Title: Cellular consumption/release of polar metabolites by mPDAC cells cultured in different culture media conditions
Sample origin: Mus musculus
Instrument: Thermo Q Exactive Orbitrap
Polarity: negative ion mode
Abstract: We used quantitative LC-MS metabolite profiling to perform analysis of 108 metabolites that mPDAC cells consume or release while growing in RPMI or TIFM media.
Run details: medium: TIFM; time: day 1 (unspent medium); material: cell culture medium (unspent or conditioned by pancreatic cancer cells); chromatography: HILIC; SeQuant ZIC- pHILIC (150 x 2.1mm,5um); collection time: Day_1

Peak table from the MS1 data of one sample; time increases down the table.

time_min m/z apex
6.15 71.795 2.2e4
6.15 73.602 2.2e4
6.17 130.083 1.4e5
6.17 189.050 1.3e5
6.17 159.493 1.1e5
6.17 131.085 7.0e4
6.17 196.010 4.2e4
6.17 159.435 4.1e4
6.17 256.744 4.0e4
6.17 411.495 3.8e4
6.17 216.295 3.8e4
6.17 115.978 3.4e4
6.17 149.316 3.3e4
6.17 320.557 2.8e4
6.17 128.692 2.8e4
6.17 119.313 2.7e4
6.17 74.217 2.6e4
6.19 89.034 1.6e5
6.19 130.095 1.2e5
6.19 192.061 8.3e4
6.19 114.025 7.0e4
6.19 250.851 4.8e4
6.19 179.058 4.2e4
6.19 167.021 3.9e4
6.19 464.166 3.7e4
6.19 350.358 3.6e4
6.19 264.923 3.2e4
6.19 130.846 3.0e4
6.19 197.527 2.8e4
6.19 75.477 2.8e4
6.19 301.904 2.7e4
6.20 133.032 2.4e5
6.20 306.060 2.0e5
6.20 211.010 1.5e5
6.20 136.042 1.5e5
6.20 423.937 1.3e5
6.20 170.041 9.6e4
6.20 132.036 7.8e4
6.20 132.093 7.1e4
6.20 135.046 6.2e4
6.20 130.073 5.6e4
6.20 130.101 5.4e4
6.20 195.068 5.2e4
6.20 662.394 4.9e4
6.20 220.011 4.8e4
6.20 215.067 4.7e4
6.20 210.014 4.6e4
6.20 92.470 3.9e4
6.20 586.756 3.6e4
6.20 104.413 3.5e4
6.20 245.160 3.0e4
6.20 395.753 2.8e4
6.20 237.872 2.8e4
6.20 312.355 2.8e4
6.20 173.091 2.7e4
6.20 150.205 2.7e4
6.20 72.391 2.1e4
6.22 118.032 2.1e5
6.22 192.057 8.3e4
6.22 71.014 6.3e4
6.22 182.068 5.6e4
6.22 662.405 4.9e4
6.22 523.375 4.3e4
6.22 463.880 3.9e4
6.22 85.196 3.8e4
6.22 294.403 3.7e4
6.22 80.966 3.6e4
6.22 83.431 3.6e4
6.22 184.705 3.3e4
6.22 115.969 3.3e4
6.22 74.212 3.2e4
6.22 469.739 3.1e4
6.22 162.539 2.9e4
6.22 158.589 2.8e4
6.22 107.594 2.8e4
6.22 109.795 2.7e4
6.22 79.106 2.3e4
6.22 143.302 2.0e4
6.24 227.034 1.5e5
6.24 87.010 1.0e5
6.24 637.954 6.3e4
6.24 86.161 5.4e4
6.24 166.959 5.3e4
6.24 865.160 4.6e4
6.24 384.520 3.8e4
6.24 271.319 3.5e4
6.24 74.217 3.4e4
6.24 188.418 3.3e4
6.24 122.026 3.2e4
6.24 136.086 3.0e4
6.24 80.141 2.6e4
6.24 121.884 2.5e4
6.26 294.399 3.6e4
6.26 224.237 3.3e4
6.26 74.210 2.2e4
6.26 74.230 2.1e4
6.26 81.553 2.1e4
6.28 92.044 1.5e5
6.28 92.026 6.1e4
6.28 129.019 3.7e4
6.28 138.017 3.0e4
6.28 157.125 2.8e4
6.28 256.742 2.7e4
6.28 128.998 2.7e4
6.30 637.972 5.0e4
6.30 124.002 4.3e4
6.30 119.946 2.1e4
6.32 92.039 2.3e5
6.32 76.971 1.9e5
6.32 92.040 7.6e4
6.32 753.664 2.4e4
6.34 150.922 3.6e4
6.34 343.902 2.6e4
6.34 357.941 2.3e4
6.34 168.753 2.0e4
6.36 157.978 3.9e4
6.36 161.915 3.6e4
6.36 281.251 2.6e4
6.36 91.023 2.1e4
6.38 209.951 8.7e4
6.38 243.901 5.3e4
6.38 199.002 2.9e4
6.38 130.052 1.9e4
6.40 315.930 4.3e4
6.42 237.952 2.0e5
6.42 202.110 1.2e5
6.42 158.120 8.7e4
6.42 124.985 8.3e4
6.42 204.089 6.9e4
6.42 297.919 2.5e4
6.42 334.997 2.5e4
6.42 85.005 2.3e4
6.44 264.111 1.4e5
6.44 160.099 1.1e5
6.44 314.933 6.4e4
6.44 295.923 4.8e4
6.44 148.971 2.8e4
6.44 274.883 2.1e4
6.44 391.911 2.0e4
6.46 348.094 2.4e4
6.50 185.966 2.5e4
6.50 165.080 2.4e4
6.52 76.971 1.7e5
6.54 300.123 6.8e4
6.54 130.102 3.6e4
6.54 89.033 3.4e4
6.56 131.086 4.3e4
6.56 143.073 2.5e4
6.56 134.974 2.5e4
6.56 356.174 2.1e4
6.58 662.407 1.9e4
6.60 188.976 2.3e4
6.60 105.990 2.0e4
6.62 136.109 1.1e5
6.62 134.083 5.1e4
6.62 130.052 2.0e4
6.62 220.938 1.9e4
6.64 139.027 3.9e4
6.64 91.032 2.9e4
6.64 226.077 2.3e4
6.64 160.951 2.1e4
6.66 304.055 5.5e4
6.66 130.093 5.5e4
6.66 270.067 3.0e4
6.66 179.069 2.6e4
6.66 388.144 2.2e4
6.66 553.719 2.0e4
6.68 94.979 5.5e4
6.70 152.004 7.9e4
6.70 384.156 7.9e4
6.70 166.083 7.7e4
6.70 535.158 2.3e4
6.70 468.138 2.3e4
6.70 246.964 2.1e4
6.70 112.987 2.1e4
6.70 121.042 1.9e4
6.72 96.978 2.0e5
6.72 139.020 9.3e4
6.72 149.996 2.9e4
6.72 104.005 2.8e4
6.72 406.138 2.3e4
6.72 288.988 2.0e4
6.74 334.060 1.2e5
6.74 159.497 4.0e4
6.74 86.000 3.5e4
6.74 268.072 2.4e4
6.74 115.922 2.1e4
6.74 553.761 2.0e4
6.76 194.942 2.2e4
6.76 116.961 2.0e4
6.78 116.036 1.3e5
6.78 351.059 3.9e4
6.78 423.976 2.2e4
6.78 167.059 2.2e4
6.80 289.058 3.9e4
6.80 449.028 2.3e4
6.80 662.398 2.3e4
6.80 125.901 2.1e4
6.80 334.994 1.9e4
6.82 126.906 1.3e5
6.82 148.040 3.5e4
6.82 81.046 2.2e4
6.82 464.135 2.0e4
6.82 78.919 1.9e4
6.84 377.051 7.9e4
6.84 133.048 5.6e4
6.84 292.202 2.2e4
6.84 113.025 2.1e4
6.84 239.061 2.0e4
6.84 865.167 2.0e4
6.86 153.062 5.7e4
6.86 162.079 2.3e4
6.86 149.044 2.3e4
6.86 499.153 2.0e4
6.88 244.034 3.5e4
6.88 637.990 3.1e4
6.90 128.031 6.7e4
6.90 399.990 3.8e4
6.90 401.136 2.5e4
6.90 196.049 2.4e4
6.90 118.928 2.1e4
6.92 133.047 8.3e4
6.92 225.066 5.9e4
6.92 423.944 3.2e4
6.92 414.879 2.5e4
6.94 188.038 2.3e4
6.96 194.941 2.2e4
6.96 158.062 2.2e4
6.96 299.072 2.0e4
6.98 128.049 3.0e4
6.98 128.043 2.7e4
6.98 281.251 2.0e4
7.00 76.971 1.3e5
7.00 423.936 4.8e4
7.00 131.036 3.5e4
7.00 191.021 3.3e4
7.02 170.084 2.1e4
7.02 174.964 2.0e4
7.02 178.967 1.9e4
7.04 485.137 2.1e4
7.04 159.556 2.1e4
7.04 217.036 2.1e4
7.04 211.099 1.9e4
7.06 304.000 9.1e4
7.08 159.497 4.3e4
7.08 228.934 2.6e4
7.08 112.024 2.3e4
7.08 361.970 1.9e4
7.10 160.028 1.8e5
7.12 76.971 1.1e5
7.12 84.991 8.6e4
7.12 128.021 4.1e4
7.12 159.438 1.9e4
7.14 156.015 1.2e5
7.14 129.034 5.6e4
7.14 637.965 2.6e4
7.14 190.011 2.0e4
7.16 133.048 1.8e5
7.16 328.978 1.7e5
7.16 133.030 3.6e4
7.16 406.956 3.0e4
7.16 131.011 3.0e4
7.16 423.983 2.9e4
7.16 134.057 2.1e4
7.16 376.141 2.0e4
7.18 303.003 1.3e5
7.18 273.885 9.4e4
7.18 155.035 6.3e4
7.18 133.067 6.2e4
7.18 133.035 3.4e4
7.18 462.975 2.7e4
7.18 140.920 2.5e4
7.18 289.096 2.4e4
7.18 279.062 2.4e4
7.18 141.925 2.1e4
7.18 266.110 2.0e4
7.20 135.057 1.6e5
7.20 379.981 1.3e5
7.20 284.079 3.9e4
7.20 138.371 3.5e4
7.20 159.493 3.1e4
7.20 164.985 2.5e4
7.20 133.925 2.4e4
7.20 159.440 2.2e4
7.20 144.013 2.0e4
7.20 484.933 1.9e4
7.22 267.113 2.3e5
7.22 288.086 1.1e5
7.22 257.080 9.7e4
7.22 201.115 8.8e4
7.22 224.025 5.9e4
7.22 227.962 4.9e4
7.22 150.018 4.1e4
7.22 131.046 3.6e4
7.22 366.987 2.8e4
7.22 230.968 2.4e4
7.24 384.998 2.1e5
7.24 308.019 2.1e5
7.24 309.017 1.3e5
7.24 232.979 5.0e4
7.24 523.377 2.4e4
7.24 118.967 2.2e4
7.26 133.059 1.9e5
7.26 128.041 1.4e5
7.26 128.040 1.2e5
7.26 134.050 7.9e4
7.26 133.060 6.8e4
7.26 115.034 3.8e4
7.26 133.072 3.8e4
7.26 196.024 2.6e4
7.26 128.046 2.6e4
7.26 115.004 2.3e4
7.26 334.970 2.3e4
7.27 229.042 9.5e4
7.27 306.017 8.0e4
7.27 133.062 5.2e4
7.27 128.044 3.9e4
7.27 133.074 3.6e4
7.27 121.005 3.5e4
7.27 107.017 2.9e4
7.27 128.057 2.6e4
7.27 131.046 2.5e4
7.27 223.023 2.1e4
7.27 256.929 2.0e4
7.29 201.041 4.9e4
7.29 79.031 4.8e4
7.29 381.977 2.1e4
7.31 163.083 6.0e4
7.31 228.972 5.4e4
7.31 159.500 3.8e4
7.31 385.997 3.4e4
7.31 309.024 3.0e4
7.31 499.153 2.3e4
7.31 340.992 2.2e4
7.31 423.928 2.1e4
7.33 190.957 3.5e4
7.33 133.040 3.2e4
7.33 386.994 2.6e4
7.33 159.560 2.1e4
7.33 88.153 2.0e4
7.36 297.000 1.0e5
7.36 256.088 5.3e4
7.36 142.984 3.0e4
7.36 202.671 2.2e4
7.36 93.997 2.0e4
7.38 128.981 4.2e4
7.38 152.979 2.6e4
7.38 404.889 2.3e4
7.38 322.012 2.1e4
7.38 156.067 2.0e4
7.40 361.041 1.4e5
7.40 194.098 6.8e4
7.40 108.008 3.2e4
7.40 439.018 3.0e4
7.42 84.991 1.6e5
7.42 112.987 1.2e5
7.42 143.917 5.7e4
7.42 278.933 5.4e4
7.42 80.976 3.7e4
7.42 244.962 3.1e4
7.42 296.943 3.1e4
7.42 176.897 2.1e4
7.44 149.048 2.5e5
7.44 88.005 1.4e5
7.44 146.047 1.1e5
7.44 323.015 7.1e4
7.44 131.038 6.4e4
7.44 151.064 6.2e4
7.44 141.987 4.4e4
7.44 159.060 4.1e4
7.44 220.962 3.9e4
7.44 122.977 3.8e4
7.44 144.031 3.2e4
7.44 200.954 2.6e4
7.44 196.912 2.5e4
7.44 320.014 2.1e4
7.44 314.933 2.1e4
7.46 137.037 2.4e5
7.46 119.036 1.1e5
7.46 136.041 9.3e4
7.46 219.965 4.8e4
7.46 237.952 3.8e4
7.46 290.896 3.0e4
7.46 326.911 2.8e4
7.46 337.901 2.7e4
7.46 113.000 2.5e4
7.46 428.841 1.9e4
7.48 76.971 1.1e5
7.48 192.913 8.9e4
7.48 125.901 2.9e4
7.48 182.059 2.5e4
7.48 104.027 2.5e4
7.48 176.004 2.0e4
7.50 298.959 1.1e5
7.50 350.864 9.6e4
7.50 102.021 5.5e4
7.50 362.061 3.8e4
7.50 80.917 3.8e4
7.50 189.042 3.6e4
7.50 252.094 2.7e4
